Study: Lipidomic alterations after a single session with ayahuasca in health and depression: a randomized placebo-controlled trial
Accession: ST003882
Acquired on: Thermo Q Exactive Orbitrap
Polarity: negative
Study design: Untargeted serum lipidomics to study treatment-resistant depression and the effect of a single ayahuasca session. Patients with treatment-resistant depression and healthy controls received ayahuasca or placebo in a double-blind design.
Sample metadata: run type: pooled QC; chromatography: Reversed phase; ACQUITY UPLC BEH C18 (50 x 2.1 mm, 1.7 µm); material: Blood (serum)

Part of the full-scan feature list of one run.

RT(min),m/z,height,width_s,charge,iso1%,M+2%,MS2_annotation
0.15,348.9025,9.0e5,8,1,22,13,
0.15,133.0142,5.8e5,13,-,-,-,C4H5O5-
0.15,252.9148,4.8e5,6,-,-,-,
0.17,147.0299,4.8e5,19,-,-,-,C5H7O5-
0.21,141.0169,2.2e6,4,-,-,-,
0.24,123.9020,5.8e5,37,-,-,-,
0.31,520.8437,4.8e5,20,1,37,-,
0.35,412.8739,8.2e5,20,-,-,-,
0.35,424.8561,4.9e5,21,-,-,-,
0.44,313.9309,6.0e6,19,-,-,-,
0.46,235.9535,2.5e6,24,-,-,-,
0.47,373.8975,5.4e5,16,-,-,-,
0.48,391.9082,2.3e6,16,1,29,16,
0.48,469.8853,6.4e5,14,-,-,-,
0.49,314.9292,1.1e6,26,-,-,-,
0.49,315.9273,7.1e5,19,-,-,-,
0.52,434.8611,4.8e5,29,-,-,-,
0.52,295.9202,4.8e5,18,-,-,-,
0.56,468.2816,1.3e6,12,-,-,-,
0.59,380.0325,6.4e5,18,1,20,-,
0.60,355.9778,5.8e5,18,-,-,-,
0.69,169.9288,6.3e5,10,-,-,-,
0.70,146.9659,9.9e6,7,-,-,-,
0.70,167.9317,1.9e6,10,-,-,-,
0.70,374.8945,6.6e5,26,-,-,-,
0.73,364.8890,3.0e6,3,1,16,42,
0.73,268.9014,1.3e6,3,-,-,-,
0.74,196.9962,2.0e6,3,-,-,-,
0.74,195.9998,9.5e5,3,-,-,-,
0.75,208.9346,2.7e7,5,-,-,-,
0.75,187.0070,1.3e7,4,1,7,4,
0.75,210.9316,1.2e7,5,-,-,-,
0.75,172.9913,2.5e6,4,1,6,-,
0.75,139.0071,1.9e6,4,-,-,-,C3H7O4S-
0.75,353.0137,1.5e6,6,1,23,42,
0.75,441.2628,1.4e6,5,1,26,40,
0.75,250.9816,1.3e6,7,-,-,-,
0.75,132.8678,1.1e6,4,-,-,-,
0.75,211.9312,1.0e6,5,1,14,-,
0.75,280.9739,9.8e5,6,-,-,-,
0.75,134.8947,9.5e5,4,-,-,-,
0.75,188.9863,8.8e5,4,-,-,-,
0.75,212.9283,7.0e5,7,-,-,-,
0.75,203.0021,7.0e5,4,-,-,-,
0.75,130.9573,6.0e5,4,-,-,-,
0.75,212.0022,6.0e5,5,-,-,-,
0.75,134.8652,5.9e5,5,-,-,-,
0.75,252.9786,5.7e5,7,-,-,-,
0.76,167.0209,1.4e7,4,1,5,-,
0.76,209.9342,2.7e6,5,-,-,-,
0.76,116.9725,1.8e6,6,-,-,-,
0.76,154.9188,8.2e5,4,-,-,-,
0.76,118.9695,6.2e5,7,-,-,-,
0.76,268.8010,4.8e5,4,-,-,-,
0.76,234.8592,4.7e5,4,-,-,-,
0.77,367.1584,1.1e6,4,1,20,-,
0.77,128.0353,8.8e5,3,-,-,-,
0.79,286.9120,1.3e7,3,-,-,-,
0.79,288.9090,5.3e6,3,-,-,-,
0.79,364.8891,2.7e6,3,1,20,47,
0.79,287.9115,1.8e6,3,-,-,-,
0.79,334.8964,7.7e5,3,-,-,-,
0.79,289.9085,6.7e5,3,-,-,-,
0.79,442.8665,5.5e5,2,-,-,-,
0.79,369.1741,4.9e5,5,1,24,-,
0.79,270.8985,4.6e5,3,-,-,-,
0.80,346.8785,8.7e5,3,1,20,50,
0.80,200.9452,6.7e5,7,-,-,-,
0.80,328.9589,6.6e5,4,-,-,-,
0.80,391.9081,6.4e5,3,-,-,-,
0.80,370.8686,6.0e5,5,-,-,-,
0.81,119.9470,1.5e6,8,-,-,-,
0.81,141.0110,4.8e5,9,-,-,-,
0.81,121.9441,4.4e5,7,-,-,-,
0.86,127.0013,1.9e6,10,-,-,-,
0.87,142.0202,2.9e6,20,-,-,-,
0.87,293.1759,2.8e6,5,1,18,-,
0.90,314.9280,1.2e6,160,-,-,-,
0.92,374.8944,7.4e5,66,-,-,-,
0.94,141.0111,5.1e5,11,-,-,-,
0.95,215.0328,1.4e7,5,1,6,33,
0.95,179.0561,4.0e6,4,1,6,-,
0.95,242.0517,3.2e6,4,1,7,-,C6H12NO9-
0.95,113.0245,5.0e5,5,-,-,-,
0.95,171.0275,4.4e5,10,-,-,-,
0.96,269.0881,6.5e5,6,-,-,-,C9H17O9-
0.96,239.0772,5.7e5,4,-,-,-,
0.96,119.0350,4.6e5,5,-,-,-,
0.96,143.0349,4.4e5,5,-,-,-,
0.97,305.0232,1.9e6,34,1,8,-,
0.97,161.0455,8.7e5,5,-,-,-,
0.97,124.0074,5.6e5,4,-,-,-,
0.99,127.0013,2.0e6,56,-,-,-,
0.99,387.0261,6.7e5,23,1,12,-,
1.04,435.2024,3.5e6,5,1,24,4,C23H31O8-
1.04,411.1578,5.3e5,5,1,30,27,
1.05,311.1687,1.0e6,10,1,16,-,
1.06,180.0666,6.9e5,7,-,-,-,
1.11,203.0826,7.8e5,7,1,13,-,
1.15,164.0717,8.5e5,8,1,12,-,C9H10NO2-
1.16,130.0873,1.8e6,8,1,6,-,
1.16,116.0717,4.9e5,8,-,-,-,
1.20,219.1058,4.4e5,5,-,-,-,
1.21,325.1842,1.0e6,10,1,21,-,
1.22,145.0618,6.0e5,11,1,7,-,C5H9N2O3-
1.23,179.0713,1.8e6,4,1,10,-,
1.37,339.1998,6.7e5,10,1,20,-,
1.39,473.2180,1.3e6,5,1,26,-,
1.41,156.9907,4.5e6,23,1,4,7,
1.49,468.2816,7.0e5,66,-,-,-,
1.54,448.1743,7.1e6,5,1,20,4,
1.54,445.1998,5.1e6,5,1,22,4,
1.54,421.1553,4.0e6,5,1,22,29,
1.54,469.1400,6.6e5,5,1,23,40,
1.58,233.1034,9.2e5,4,1,6,-,
1.74,292.9459,5.1e5,55,-,-,-,
1.74,391.9082,5.0e5,47,-,-,-,
1.75,310.9021,1.4e6,53,-,-,-,
1.83,313.9310,1.4e6,50,-,-,-,
1.83,292.8916,1.3e6,52,-,-,-,
1.86,141.0102,4.6e5,11,-,-,-,
1.88,146.9659,2.0e7,277,-,-,-,
1.89,414.8870,4.6e5,91,-,-,-,
1.90,358.9459,1.1e6,6,1,11,11,
1.90,276.9429,6.6e5,7,-,-,-,
1.91,141.0169,1.6e8,7,1,4,1,
1.91,305.0230,1.5e7,4,1,9,2,
1.91,223.0199,1.4e7,6,1,6,1,
1.91,387.0261,8.0e6,4,1,10,2,
1.91,127.0013,4.8e6,6,1,4,-,
1.91,469.0290,2.4e6,4,1,17,-,
1.91,551.0322,1.1e6,4,1,21,-,
1.91,336.9641,1.0e6,6,1,12,10,
1.91,291.0076,9.5e5,4,1,12,-,
1.91,373.0104,8.4e5,4,1,12,-,
1.91,116.9725,7.9e5,8,-,-,-,
1.91,440.9491,6.9e5,4,1,12,-,
1.91,209.0043,6.5e5,5,-,-,-,
1.91,418.9671,6.5e5,6,1,16,-,
1.91,143.9912,6.5e5,6,-,-,-,
1.91,418.9129,5.4e5,7,1,24,13,
1.91,320.9969,4.6e5,6,-,-,-,
1.91,345.0155,4.6e5,4,-,-,-,
1.92,254.9611,2.4e6,85,-,-,-,
1.92,396.9306,7.6e5,11,1,19,-,
1.92,381.0090,6.1e5,7,1,14,-,
1.92,478.9339,4.5e5,7,1,19,-,
1.92,200.9451,4.4e5,7,-,-,-,
1.94,336.9097,4.8e5,9,1,18,-,
2.09,277.2173,9.7e5,7,1,20,-,
2.18,227.2016,3.1e6,7,1,15,-,C14H27O2-
2.21,234.9215,5.2e5,178,-,-,-,
2.23,327.2329,8.1e5,7,1,24,-,
2.47,253.2173,2.9e6,7,1,16,-,
2.52,154.9474,5.7e6,238,-,-,-,
2.67,303.2330,1.8e6,7,1,22,3,
2.75,205.1597,5.2e5,7,1,18,-,
2.90,232.9246,5.3e6,191,-,-,-,
2.90,310.9021,1.8e6,170,-,-,-,
2.90,292.9459,5.4e5,165,-,-,-,
2.95,292.8916,1.6e6,167,-,-,-,
2.96,279.2330,1.3e7,7,1,19,2,
2.98,361.2361,5.3e5,7,1,26,-,
2.98,375.2208,4.7e5,7,1,25,-,
3.00,370.8687,6.9e5,144,1,28,-,
3.05,233.9242,8.0e5,174,-,-,-,
3.10,355.9778,4.4e5,191,-,-,-,
3.15,361.1873,3.4e6,6,1,21,7,
3.15,301.1660,3.2e6,6,1,12,7,
3.25,167.9317,3.2e6,209,-,-,-,
3.32,456.9954,8.1e5,37,-,-,-,
3.33,235.9535,1.1e6,204,-,-,-,
3.33,300.0095,5.5e5,61,-,-,-,
3.35,364.8891,5.6e5,181,1,28,-,
3.37,352.9290,6.3e5,51,1,11,-,
3.38,270.9261,5.9e5,66,-,-,-,
3.39,236.9922,3.9e6,24,-,-,-,
3.39,238.9895,5.9e5,29,-,-,-,
3.41,201.0255,2.5e7,27,1,10,-,
3.41,286.9120,1.9e6,205,-,-,-,
3.41,343.0370,4.7e5,9,1,24,18,
3.42,218.0063,4.7e6,69,-,-,-,
3.42,254.9486,2.1e6,31,-,-,-,
3.43,283.0286,2.3e6,27,1,16,-,
3.43,187.0099,9.5e5,29,-,-,-,
3.43,216.9920,4.8e5,73,-,-,-,
3.44,203.0231,3.3e6,26,1,8,-,
3.44,374.9921,2.8e6,35,1,12,-,
3.44,218.9992,4.6e5,59,-,-,-,
3.44,256.9459,4.4e5,26,-,-,-,
3.46,359.0147,1.9e6,21,-,-,-,
3.46,219.0069,8.0e5,64,-,-,-,
3.46,237.9924,5.4e5,27,1,17,-,
3.47,255.9487,4.5e5,21,-,-,-,
3.54,208.9346,1.8e6,361,-,-,-,
3.56,313.9310,2.4e6,195,-,-,-,
3.56,210.9317,7.1e5,326,-,-,-,
3.63,288.9090,8.4e5,205,-,-,-,
3.80,391.9082,8.9e5,141,-,-,-,
3.80,361.2596,7.1e5,7,1,25,-,C19H37O6-
